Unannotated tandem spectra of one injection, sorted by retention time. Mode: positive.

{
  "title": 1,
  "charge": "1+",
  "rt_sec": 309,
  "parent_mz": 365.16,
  "mz": [365.158,347.188,347.150,347.113,329.176,329.138,319.155,301.143,301.108,287.128,283.132,273.146,273.117,259.132,255.138,245.117,241.122,227.107,213.127,199.112,173.096,157.101],
  "rel_int": [9999,1305,3723,1271,1202,2651,1861,2981,1380,1784,1709,1421,1161,1333,1593,1272,1839,1297,1516,1556,1438,1327]
}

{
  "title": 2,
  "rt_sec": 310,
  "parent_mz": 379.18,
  "mz": [379.175,361.166,361.128,343.155,343.118,333.134,315.159,315.122,297.148,287.128,273.112,269.117,255.138,255.102,241.123,229.122,227.108,215.107,183.117,173.096,145.101,119.086],
  "rel_int": [9999,4026,4125,2534,1801,2256,3141,2993,1912,2610,1925,2000,2097,1562,2191,1506,2029,1483,1583,1670,1512,1535]
}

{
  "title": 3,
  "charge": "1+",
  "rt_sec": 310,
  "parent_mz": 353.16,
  "mz": [353.158,335.149,335.111,317.138,307.154,307.117,289.144,275.128,271.133,257.118,243.139,243.102,229.123,215.107,203.107,201.128,201.091,187.112,173.096,159.117,159.081,157.101],
  "rel_int": [9999,4741,1774,3440,1867,1925,3437,1949,2466,1936,2180,1701,2546,2021,1538,1643,1640,1921,1711,1567,1595,2086]
}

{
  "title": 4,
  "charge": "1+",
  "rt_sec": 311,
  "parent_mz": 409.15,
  "mz": [409.146,391.178,391.138,373.168,373.123,363.144,359.157,355.154,345.170,345.133,327.156,327.128,317.139,313.143,299.128,285.148,285.112,271.132,253.122,241.122,239.107,211.112],
  "rel_int": [9999,2323,2649,1806,1449,1366,1202,1172,1720,1955,1549,1509,1518,1181,1644,1379,1611,1477,1156,1143,1127,1142]
}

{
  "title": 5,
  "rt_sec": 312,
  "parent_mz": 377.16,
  "mz": [377.159,359.188,359.150,359.111,341.139,331.155,313.143,299.128,295.132,285.148,271.133,267.137,257.155,253.123,239.108,229.123,225.127,219.101,211.112,173.096,145.101,95.049],
  "rel_int": [9999,835,2524,999,1609,1759,1869,1082,1069,1544,1154,1007,848,1251,951,866,914,1220,1055,2771,1052,1178]
}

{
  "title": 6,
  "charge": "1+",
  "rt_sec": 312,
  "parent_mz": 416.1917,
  "mz": [381.156,363.144,353.160,349.129,345.133,335.149,321.133,317.138,303.122,299.128,289.143,275.128,271.133,257.117,205.123,187.112,177.128,163.076,159.117,147.081,141.018,117.070],
  "rel_int": [1930,2140,926,606,928,1505,727,1390,932,579,680,594,620,779,9999,1059,1085,2959,8232,1229,1102,598]
}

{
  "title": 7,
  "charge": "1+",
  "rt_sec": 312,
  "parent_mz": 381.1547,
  "mz": [381.152,363.144,349.131,345.170,345.133,335.149,317.138,303.122,299.127,289.143,285.111,275.127,271.133,257.118,243.138,229.122,215.107,187.112,177.127,173.096,159.117,119.086],
  "rel_int": [9999,4560,1465,1473,2658,1655,3213,1660,2226,1813,1435,1531,2174,1855,1334,2186,1406,1389,3027,1371,2563,1465]
}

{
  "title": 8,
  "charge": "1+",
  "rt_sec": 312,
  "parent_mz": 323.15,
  "mz": [323.148,305.174,305.138,287.164,287.127,277.144,263.126,259.133,245.117,231.138,231.102,217.122,213.127,203.107,199.112,189.091,185.097,175.111,171.117,159.117,157.101,145.101],
  "rel_int": [9999,1359,3181,1747,1756,1948,1147,2250,1562,1670,1362,2027,1148,1503,1324,1284,1111,1230,1166,1274,1280,1284]
}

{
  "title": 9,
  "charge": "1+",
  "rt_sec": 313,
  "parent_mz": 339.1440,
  "mz": [339.142,321.170,321.133,303.158,303.122,293.138,275.164,275.128,261.112,257.117,247.132,243.101,233.117,229.122,215.107,191.106,187.111,173.096,159.117,157.101,145.101,119.086],
  "rel_int": [9999,1477,3557,1810,2315,1999,1338,3044,1631,1833,1921,1517,1715,2197,2418,1365,1699,2038,1719,1362,1565,1471]
}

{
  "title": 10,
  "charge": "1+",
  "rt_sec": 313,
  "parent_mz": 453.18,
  "mz": [447.348,435.163,417.150,389.159,375.144,371.147,357.134,343.155,329.138,325.142,311.126,301.144,267.138,241.122,231.102,227.107,225.127,173.096,135.080,119.086,109.065,105.070],
  "rel_int": [6834,9999,6283,8152,5512,6507,4819,6614,5736,5090,4737,4836,4862,5779,4883,4939,4771,5516,5176,5245,5645,5185]
}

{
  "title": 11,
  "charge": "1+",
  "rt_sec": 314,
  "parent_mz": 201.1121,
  "mz": [201.112,169.086,161.081,143.070,129.055,115.075,111.044,97.065,83.049],
  "rel_int": [3991,491,772,1919,2727,3840,9999,1020,1808]
}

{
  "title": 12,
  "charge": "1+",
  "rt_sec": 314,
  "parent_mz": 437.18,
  "mz": [437.186,419.176,419.129,401.161,391.182,375.143,373.167,373.125,359.150,355.155,341.139,337.145,327.159,313.143,299.128,267.138,173.096,171.117,145.101,109.065,95.049,83.049],
  "rel_int": [9999,3449,1771,2453,1470,1256,2084,1344,1339,2058,1384,1348,1578,1589,1395,1701,1255,1288,1233,1241,1423,1285]
}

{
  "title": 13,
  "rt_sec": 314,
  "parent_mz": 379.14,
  "mz": [379.137,361.166,361.128,343.155,333.170,333.133,315.159,315.123,301.143,297.148,287.128,283.133,269.153,269.117,255.138,255.102,241.123,227.107,217.123,213.128,199.111,157.101],
  "rel_int": [9999,2524,2130,2226,1244,1319,2084,1648,1315,1374,1103,1172,1228,1368,1378,1161,1283,1290,1034,1019,1161,1116]
}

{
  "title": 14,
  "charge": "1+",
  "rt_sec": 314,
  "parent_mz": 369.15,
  "mz": [369.152,351.144,333.133,315.122,305.138,291.123,287.127,273.112,259.133,245.117,241.124,231.138,227.107,217.123,203.107,199.112,171.117,161.096,159.117,157.101,133.101,95.049],
  "rel_int": [9999,6060,4630,2781,6178,2513,4712,3306,2936,3651,2378,2378,2643,3314,2903,2416,2589,2500,2390,2591,2340,2497]
}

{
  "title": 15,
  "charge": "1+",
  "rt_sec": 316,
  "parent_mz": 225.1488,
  "mz": [225.148,207.138,207.103,183.138,179.107,167.107,165.091,151.076,149.096,124.076,123.117,123.081,121.101,119.086,109.101,109.065,107.086,105.070,99.044,95.086,95.049,85.029],
  "rel_int": [3667,9999,1715,1612,1722,2145,1329,1787,1914,1132,6327,2158,1870,1522,1472,1725,2347,1362,3818,1208,1345,9145]
}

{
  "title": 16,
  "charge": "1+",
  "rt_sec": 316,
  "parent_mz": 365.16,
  "mz": [365.159,347.187,347.150,347.112,329.175,329.139,319.154,301.143,287.128,283.133,273.149,259.133,255.138,241.122,231.138,217.123,213.128,199.112,173.097,157.101,121.065,119.086],
  "rel_int": [9999,1701,4243,1488,1472,2629,2700,3670,2000,1750,2013,1705,1565,2000,1235,1415,1496,1572,1350,1458,1620,1244]
}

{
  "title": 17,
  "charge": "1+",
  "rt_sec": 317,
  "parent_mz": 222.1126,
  "mz": [222.113,204.102,149.024,148.039,130.029],
  "rel_int": [870,9999,8173,5014,819]
}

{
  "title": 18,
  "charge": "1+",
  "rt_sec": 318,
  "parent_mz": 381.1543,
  "mz": [381.153,363.182,363.144,345.171,345.133,335.148,317.174,317.138,303.123,299.128,289.143,275.128,271.133,257.118,243.138,229.122,177.128,173.097,171.117,164.071,159.117,119.086],
  "rel_int": [9999,1656,3733,1738,2070,1828,1349,3662,1523,1954,1846,1455,2198,1593,1371,1772,4287,1470,1409,1605,1942,1339]
}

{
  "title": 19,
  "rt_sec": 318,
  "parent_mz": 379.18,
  "mz": [361.166,361.127,343.155,343.118,333.130,325.143,315.159,315.122,297.148,287.128,273.113,269.153,269.117,255.138,241.122,227.143,227.107,213.127,199.112,173.096,157.102,119.086],
  "rel_int": [9676,9999,7956,4137,4490,3562,7584,6029,4616,4531,4126,3748,4556,3770,5572,3732,5032,3622,3776,3606,3669,3362]
}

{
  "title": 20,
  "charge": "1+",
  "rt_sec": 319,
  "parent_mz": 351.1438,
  "mz": [351.143,333.170,333.133,315.159,315.122,305.138,287.164,287.127,273.112,259.133,245.117,241.122,231.139,227.107,217.122,213.128,199.112,173.096,171.117,159.117,157.101,145.101],
  "rel_int": [9999,2739,3056,1671,1886,1926,1658,3166,1450,1813,1620,1517,1194,1394,1250,1283,1712,1216,1274,1220,1427,1211]
}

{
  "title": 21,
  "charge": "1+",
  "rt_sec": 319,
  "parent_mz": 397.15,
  "mz": [397.146,379.181,379.134,361.166,361.128,351.143,343.155,333.164,333.135,319.118,315.158,315.122,301.143,301.106,287.127,273.112,259.133,255.138,241.123,199.112,173.096,171.117],
  "rel_int": [9999,2556,3242,3042,2654,3354,2204,2209,2680,2125,2873,2389,2025,2284,2512,2435,2015,2103,2120,1933,1886,1941]
}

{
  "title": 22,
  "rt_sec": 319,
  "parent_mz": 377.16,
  "mz": [377.159,359.188,359.150,341.138,331.155,313.143,299.128,295.132,285.148,271.133,267.138,253.123,243.138,239.108,225.128,219.102,191.107,183.117,173.096,159.081,145.101,141.018],
  "rel_int": [9999,1268,2766,1335,1692,1921,1346,976,1184,1282,1001,1132,1019,899,1247,2333,1117,954,4350,918,1698,1217]
}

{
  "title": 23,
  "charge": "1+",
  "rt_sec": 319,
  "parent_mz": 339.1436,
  "mz": [339.142,321.170,321.134,303.158,303.123,293.139,275.128,261.112,257.153,257.117,247.133,243.101,233.117,229.123,219.102,215.107,205.123,201.091,187.112,173.096,161.096,119.086],
  "rel_int": [9999,1687,4161,2137,2592,2382,3205,2071,1671,1986,1956,1735,2460,2254,1986,3260,1832,2039,2479,1995,1654,1666]
}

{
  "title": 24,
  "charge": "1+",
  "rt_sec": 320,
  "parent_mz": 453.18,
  "mz": [447.350,435.162,417.149,407.170,391.175,389.162,371.147,343.154,339.123,329.138,311.126,283.132,269.117,255.138,211.112,177.091,161.096,145.101,135.080,109.065,107.086,83.049],
  "rel_int": [5499,9999,5764,4576,4822,6485,6004,4557,4658,6860,4627,5764,5086,4788,4742,4625,4786,4543,5581,5182,4814,4971]
}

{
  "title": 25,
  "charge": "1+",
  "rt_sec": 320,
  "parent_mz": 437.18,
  "mz": [437.185,419.175,419.132,401.162,391.178,373.165,355.155,341.139,337.143,327.159,327.123,313.143,309.149,299.127,295.132,267.137,253.123,215.107,201.091,133.086,109.065,89.060],
  "rel_int": [9999,2344,2026,2361,1237,2374,2636,1352,1229,2115,1241,1437,1633,1648,1219,1461,1492,1230,1227,1878,1306,3220]
}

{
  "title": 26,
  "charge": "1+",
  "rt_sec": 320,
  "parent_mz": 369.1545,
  "mz": [369.151,351.144,333.133,323.149,315.122,305.138,291.122,287.127,273.112,259.133,245.118,231.138,231.102,217.122,203.108,199.112,189.091,187.112,175.112,173.097,161.097,107.086],
  "rel_int": [9999,6066,6198,3209,2957,5466,3425,4234,4315,4847,4390,3117,2770,3320,2961,3111,3428,2778,2791,3024,2731,2967]
}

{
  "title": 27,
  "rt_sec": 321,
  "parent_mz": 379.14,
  "mz": [379.137,361.166,361.127,343.155,333.171,333.133,315.159,315.123,297.148,287.128,283.133,273.148,269.153,269.118,255.138,255.102,241.123,227.108,213.128,173.096,171.117,157.102],
  "rel_int": [9999,2680,2021,1933,1559,1247,2744,1620,1844,1368,1145,1028,1272,1085,1471,1016,1499,1052,1023,1135,1044,1446]
}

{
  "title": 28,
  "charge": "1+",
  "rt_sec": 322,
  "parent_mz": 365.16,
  "mz": [365.159,347.187,347.150,347.112,329.138,319.154,305.139,301.143,287.128,283.132,273.112,259.133,255.138,241.122,227.143,227.108,213.128,201.092,199.112,171.117,157.101,145.101],
  "rel_int": [9999,1455,4628,1317,2651,3020,1529,3845,2274,2002,1337,1881,1565,1793,1354,1597,1280,1261,1560,1564,1284,1339]
}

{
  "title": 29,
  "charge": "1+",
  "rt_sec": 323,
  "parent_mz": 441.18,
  "mz": [423.162,406.156,405.151,377.160,363.143,359.150,331.154,317.138,303.122,299.128,271.133,257.117,241.123,229.123,215.107,203.107,147.081,135.080,121.065,109.065,95.049,83.049],
  "rel_int": [6455,4519,5756,9999,4997,7367,5562,5210,4462,6864,4576,4391,4393,4513,4612,4836,4156,4625,4418,4336,5267,4623]
}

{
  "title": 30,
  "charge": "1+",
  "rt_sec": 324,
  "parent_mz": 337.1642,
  "mz": [337.163,319.154,319.118,301.143,291.123,273.148,273.112,259.133,255.138,245.117,231.138,217.123,213.127,203.107,199.112,175.112,173.096,171.117,164.071,157.101,145.101,119.086],
  "rel_int": [9999,4160,2403,3230,2229,3645,1950,2384,2159,1963,1926,1874,2026,1597,1655,1666,2181,1659,1844,1623,1578,1584]
}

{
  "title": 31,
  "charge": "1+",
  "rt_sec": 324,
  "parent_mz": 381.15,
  "mz": [381.152,363.182,363.144,345.171,345.133,335.149,317.175,317.138,303.123,299.163,299.128,289.143,275.127,271.133,257.117,243.138,229.123,225.128,215.107,173.096,159.117,157.101],
  "rel_int": [9999,1843,4455,2812,2162,2226,1610,3213,1631,1682,2048,1911,1348,2207,1957,1852,2095,1369,1694,1418,1642,1308]
}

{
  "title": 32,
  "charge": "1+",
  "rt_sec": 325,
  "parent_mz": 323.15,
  "mz": [323.148,305.175,305.138,287.164,287.128,277.144,259.133,245.118,231.138,217.123,203.106,199.112,185.096,173.132,173.096,171.117,159.117,159.081,157.102,145.101,133.101,109.065],
  "rel_int": [9999,1288,3430,1363,1921,2131,3166,1561,2103,2170,1814,1672,1321,1615,1379,1739,1505,1283,1881,1437,1326,1285]
}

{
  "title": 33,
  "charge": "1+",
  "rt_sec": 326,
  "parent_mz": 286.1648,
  "mz": [269.139,268.157,254.139,251.128,236.128,233.118,223.134,209.118,205.123,204.102,193.086,191.107,176.107,165.091,162.091,138.055,133.065,125.096,123.081,107.086,85.029],
  "rel_int": [913,492,7006,1046,9999,512,1072,551,740,732,746,402,1110,1908,847,559,629,427,428,560,557]
}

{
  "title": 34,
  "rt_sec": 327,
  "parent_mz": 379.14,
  "mz": [379.136,361.166,361.127,343.155,333.168,333.137,315.159,315.123,301.143,297.148,287.164,287.128,273.147,269.153,269.119,255.138,241.122,229.123,227.108,213.128,199.112,171.117],
  "rel_int": [9999,2988,1977,2499,1504,1361,2578,1390,1307,1618,1058,1395,1207,1474,1207,1496,1086,1041,1088,1092,1278,1204]
}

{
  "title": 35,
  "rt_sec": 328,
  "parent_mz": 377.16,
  "mz": [377.159,359.188,359.150,341.138,331.154,317.138,313.180,313.143,299.128,285.148,271.132,267.138,257.116,253.123,243.138,227.107,211.112,197.132,171.117,159.117,157.102,119.086],
  "rel_int": [9999,901,2685,1012,2181,1124,827,2240,925,1487,916,987,984,866,829,830,926,787,898,1201,915,945]
}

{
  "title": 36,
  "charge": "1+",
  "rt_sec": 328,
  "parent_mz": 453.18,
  "mz": [447.347,435.163,421.149,417.146,389.160,375.143,371.146,357.133,343.156,325.144,311.127,301.144,285.112,283.132,241.123,199.112,159.081,123.081,109.065,107.086,95.049,93.070],
  "rel_int": [6512,9999,4924,7048,6918,6623,8120,5375,6187,4982,5876,5551,5145,5020,5691,4902,4929,5596,5826,4904,5210,6092]
}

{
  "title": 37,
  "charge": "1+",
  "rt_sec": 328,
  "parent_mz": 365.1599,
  "mz": [365.157,347.186,347.150,329.138,319.155,301.143,287.128,283.133,273.149,259.133,255.137,241.123,231.138,227.143,227.108,213.127,199.111,185.096,173.096,171.117,157.101,119.086],
  "rel_int": [9999,1257,3664,1977,2059,2907,1155,1338,1556,1568,1695,1392,1028,1074,1117,1050,1118,1136,1062,1220,1020,1156]
}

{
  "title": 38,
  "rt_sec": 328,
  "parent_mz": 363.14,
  "mz": [363.142,345.173,345.133,327.160,319.162,317.175,317.138,299.164,299.128,285.149,285.113,271.134,257.092,243.138,229.122,211.112,183.117,159.117,157.101,119.086,109.065,107.086],
  "rel_int": [9999,2736,2502,1693,1019,1139,1819,1864,1505,1097,977,1383,2119,1202,1230,1145,1066,2056,1041,985,1070,1025]
}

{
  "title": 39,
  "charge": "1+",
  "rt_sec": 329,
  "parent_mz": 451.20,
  "mz": [433.195,433.145,415.182,415.136,389.157,387.187,387.144,369.171,341.176,341.138,327.159,323.127,313.143,241.123,225.128,173.097,159.081,157.101,145.101,135.080,123.080,107.086],
  "rel_int": [9999,7466,6317,5010,4588,6640,5545,4871,5343,7236,4828,4895,5855,5340,4602,5367,6280,4632,5454,6030,5572,4710]
}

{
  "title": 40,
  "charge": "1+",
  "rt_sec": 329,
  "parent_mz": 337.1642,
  "mz": [337.164,319.155,319.117,301.143,291.159,291.122,273.149,273.113,259.132,255.138,245.117,231.138,227.108,217.121,213.128,203.107,189.091,173.096,171.117,161.096,157.101,119.085],
  "rel_int": [9999,4077,2686,2485,2055,1989,2453,1797,1859,1747,1779,1734,1424,1565,1733,1618,1421,1483,1465,1534,1808,1628]
}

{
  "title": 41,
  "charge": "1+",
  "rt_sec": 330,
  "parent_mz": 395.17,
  "mz": [395.168,377.160,359.149,341.139,331.154,317.139,313.143,299.128,289.143,285.148,271.133,253.122,243.138,229.122,215.107,211.112,191.107,173.096,159.117,155.034,145.101,119.086],
  "rel_int": [6762,3452,2013,1168,2697,1578,2119,1639,1256,1871,2712,1251,1263,1163,1540,1220,1733,1225,9999,1885,1235,4397]
}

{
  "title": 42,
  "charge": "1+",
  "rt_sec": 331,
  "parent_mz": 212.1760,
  "mz": [212.176,170.154,152.144],
  "rel_int": [8534,9999,4035]
}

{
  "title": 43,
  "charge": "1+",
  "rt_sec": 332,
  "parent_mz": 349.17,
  "mz": [331.155,331.117,313.143,303.159,289.143,285.148,271.133,257.153,257.116,243.138,239.143,229.123,225.128,211.113,187.112,171.117,161.096,159.117,157.101,145.101,142.087,133.101],
  "rel_int": [9999,4477,5914,6031,3702,7411,3819,4860,3752,4281,3912,5136,4660,4065,3842,3885,3401,3426,3922,4278,3569,3323]
}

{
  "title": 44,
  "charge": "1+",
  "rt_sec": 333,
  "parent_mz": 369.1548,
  "mz": [369.151,351.145,337.127,333.133,323.149,305.138,291.122,287.164,287.128,277.143,273.148,273.112,259.133,245.117,241.122,231.102,227.108,217.123,213.127,203.107,171.117,135.080],
  "rel_int": [9999,4826,2903,4277,2475,6078,3349,2517,4084,2522,2566,3581,3723,3938,2658,3525,2910,2541,2654,3684,2457,2505]
}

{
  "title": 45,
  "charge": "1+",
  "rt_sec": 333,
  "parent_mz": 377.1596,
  "mz": [377.158,359.188,359.149,341.138,331.155,313.180,313.143,299.128,285.148,281.117,271.132,267.137,253.122,225.128,183.117,173.096,159.117,157.101,155.034,119.086,117.070,107.086],
  "rel_int": [5156,727,1373,669,889,467,1145,483,740,461,607,509,591,526,455,452,9999,495,1938,454,644,492]
}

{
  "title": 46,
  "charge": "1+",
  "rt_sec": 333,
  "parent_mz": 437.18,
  "mz": [437.181,419.171,401.207,401.156,373.167,359.151,355.156,341.174,331.156,327.160,327.124,313.144,299.129,295.134,261.100,241.123,215.108,189.091,119.085,109.065,107.086,95.049],
  "rel_int": [9999,3054,1136,1586,2418,1394,1467,1158,1208,1605,1396,1296,1157,1137,1199,1112,1323,1155,1216,1382,1197,1435]
}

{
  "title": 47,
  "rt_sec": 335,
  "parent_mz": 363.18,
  "mz": [363.181,345.226,345.171,345.133,327.159,327.122,317.175,317.138,303.215,299.164,299.128,285.148,271.133,257.117,253.123,243.138,229.122,215.107,211.112,159.117,157.101,114.091],
  "rel_int": [9999,1939,3339,4297,2347,1775,3124,2605,2760,3020,2128,1775,1890,1844,1809,2050,1706,1909,2013,4037,1660,1691]
}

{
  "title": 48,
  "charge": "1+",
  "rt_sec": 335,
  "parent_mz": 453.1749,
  "mz": [447.349,435.160,421.147,417.192,389.160,375.144,371.147,357.134,353.139,329.137,325.143,315.122,311.164,311.127,241.123,175.075,173.096,135.080,123.081,119.086,114.091,109.065],
  "rel_int": [7182,9999,4475,5228,5437,5055,7257,5043,4830,4909,4640,4727,4984,5126,4562,4822,4573,4625,4427,5595,5142,4487]
}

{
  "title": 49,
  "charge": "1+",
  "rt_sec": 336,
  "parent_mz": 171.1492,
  "mz": [171.149,89.071,83.086],
  "rel_int": [9999,6835,1022]
}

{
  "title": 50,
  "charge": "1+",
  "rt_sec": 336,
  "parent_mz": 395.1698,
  "mz": [395.168,377.160,359.149,349.165,331.154,317.138,313.143,303.158,299.127,285.148,271.133,253.123,243.137,229.122,225.128,191.107,173.096,164.070,159.117,157.101,155.034,119.086],
  "rel_int": [9999,4582,3198,1640,3654,2189,3415,1600,1632,2453,2817,1658,1654,1770,1765,2020,1546,1649,8290,1649,1671,4065]
}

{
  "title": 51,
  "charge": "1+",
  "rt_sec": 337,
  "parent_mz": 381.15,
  "mz": [381.152,363.181,363.144,345.171,345.133,335.149,317.175,317.138,303.122,299.163,299.127,289.143,275.128,271.132,257.117,243.138,229.122,215.107,159.117,145.101,119.086,117.055],
  "rel_int": [9999,2431,3664,2273,3051,1976,1581,3989,1878,1665,2534,1799,1661,2121,2130,2162,1651,1979,1743,1420,1622,3440]
}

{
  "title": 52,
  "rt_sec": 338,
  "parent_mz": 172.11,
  "mz": [172.112,157.089,148.977,130.967,90.074,90.068,89.071,84.089],
  "rel_int": [9999,6782,472,273,1168,277,2267,384]
}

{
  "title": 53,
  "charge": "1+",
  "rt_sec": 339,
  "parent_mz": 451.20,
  "mz": [451.206,447.348,433.196,433.145,415.175,387.188,387.143,369.171,369.132,355.155,341.138,327.159,295.132,281.117,229.123,185.096,119.086,109.065,105.070,95.049,93.070,83.049],
  "rel_int": [9999,3333,4871,4063,3224,3530,3099,3447,2564,2849,3146,2644,2854,2508,2671,2529,3224,2973,2822,2469,2936,3107]
}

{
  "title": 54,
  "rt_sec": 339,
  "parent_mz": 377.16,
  "mz": [377.158,359.187,359.149,345.133,341.138,331.154,313.143,299.127,295.133,285.148,271.133,267.138,253.123,243.138,229.123,225.127,211.112,197.133,183.117,159.117,157.101,95.049],
  "rel_int": [9999,1160,2854,965,1328,1717,2135,1021,903,1528,980,861,1117,1028,918,799,882,896,1023,3676,1097,817]
}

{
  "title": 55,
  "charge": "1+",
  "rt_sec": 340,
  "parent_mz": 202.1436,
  "mz": [170.118,153.091,152.107,142.123,135.080,125.096,124.112,107.086,97.101,93.070,83.086,79.054],
  "rel_int": [9999,2098,951,1330,2387,4758,817,2680,3105,402,952,603]
}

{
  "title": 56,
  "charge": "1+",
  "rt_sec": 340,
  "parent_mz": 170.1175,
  "mz": [170.118,153.091,152.107,142.123,135.080,125.096,124.112,117.070,111.081,109.101,107.086,100.112,100.076,97.101,93.070,86.060,83.086,81.070,79.055],
  "rel_int": [7397,2126,1638,3728,4284,9540,5126,463,482,1184,9335,1263,605,9999,1755,1271,5878,1295,3908]
}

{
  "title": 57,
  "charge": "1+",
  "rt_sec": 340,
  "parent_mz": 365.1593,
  "mz": [365.158,347.187,347.150,329.175,329.138,319.154,305.138,301.143,287.128,283.133,273.148,269.117,259.132,255.138,241.123,229.122,213.127,199.112,171.117,157.101,145.101,119.086],
  "rel_int": [9999,1659,3313,1359,2230,1981,1114,3047,1424,1461,1523,1211,1359,1709,1468,1085,1172,1594,1344,1224,1379,1229]
}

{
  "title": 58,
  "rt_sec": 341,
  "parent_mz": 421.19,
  "mz": [421.187,403.180,403.129,385.163,375.183,357.170,357.133,343.155,339.160,315.158,311.164,311.127,297.148,283.132,225.127,215.107,201.091,173.096,171.116,161.096,107.086,105.070],
  "rel_int": [9999,3079,2594,1852,1316,2601,1126,1335,1425,1087,1123,1186,1490,1451,1075,1192,1079,1082,1254,1222,1197,1137]
}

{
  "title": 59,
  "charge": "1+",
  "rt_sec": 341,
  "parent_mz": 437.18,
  "mz": [437.180,419.169,405.156,401.155,383.148,373.167,359.150,355.155,341.139,327.159,313.143,309.148,299.128,267.139,253.122,241.123,227.107,189.092,177.091,123.081,105.070,95.049],
  "rel_int": [9999,2695,1118,1401,1274,1855,1225,1935,1185,1206,1449,1284,1210,1069,1092,1129,1077,1020,1070,1050,1066,1058]
}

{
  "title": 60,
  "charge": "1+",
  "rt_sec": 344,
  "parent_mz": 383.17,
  "mz": [383.167,366.162,365.160,348.150,347.149,337.165,333.133,319.154,305.138,301.143,287.127,273.147,273.116,259.133,255.138,245.118,241.122,231.139,231.103,227.108,123.080,119.085],
  "rel_int": [9999,2810,5644,2348,5561,2464,2273,5790,3557,5585,4001,3205,2654,3403,2466,2337,2247,2746,2204,2822,2719,2298]
}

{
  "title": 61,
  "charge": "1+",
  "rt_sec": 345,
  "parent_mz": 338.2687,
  "mz": [338.269,321.169,306.242,288.232,278.248,265.107,260.237],
  "rel_int": [3791,800,9999,1167,1656,419,879]
}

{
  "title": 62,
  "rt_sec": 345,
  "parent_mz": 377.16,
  "mz": [377.158,359.186,359.149,341.138,331.154,313.143,299.128,285.148,271.133,267.138,253.123,197.132,163.075,159.117,157.102,155.034,131.086,127.039,117.070,105.070,95.013,91.054],
  "rel_int": [4995,542,1235,501,688,832,434,500,407,535,442,401,429,9999,407,2295,582,413,949,468,511,433]
}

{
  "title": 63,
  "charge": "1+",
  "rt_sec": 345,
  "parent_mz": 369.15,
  "mz": [369.152,351.185,351.140,337.127,333.169,333.133,305.138,291.122,287.127,273.112,259.133,245.117,231.138,231.102,227.107,217.122,203.107,199.112,171.117,145.101,133.101,119.086],
  "rel_int": [9999,2915,5029,2910,2878,4665,5297,3503,4182,3630,3496,4272,3571,3003,3003,3374,3032,3061,2766,3088,2593,2922]
}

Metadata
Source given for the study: environmental samples
Acquired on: Q Exactive
Setting: coral reef
Material: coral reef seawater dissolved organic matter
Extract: PPL solid phase extraction
Dataset: Coral Reef DOM - HRAMP
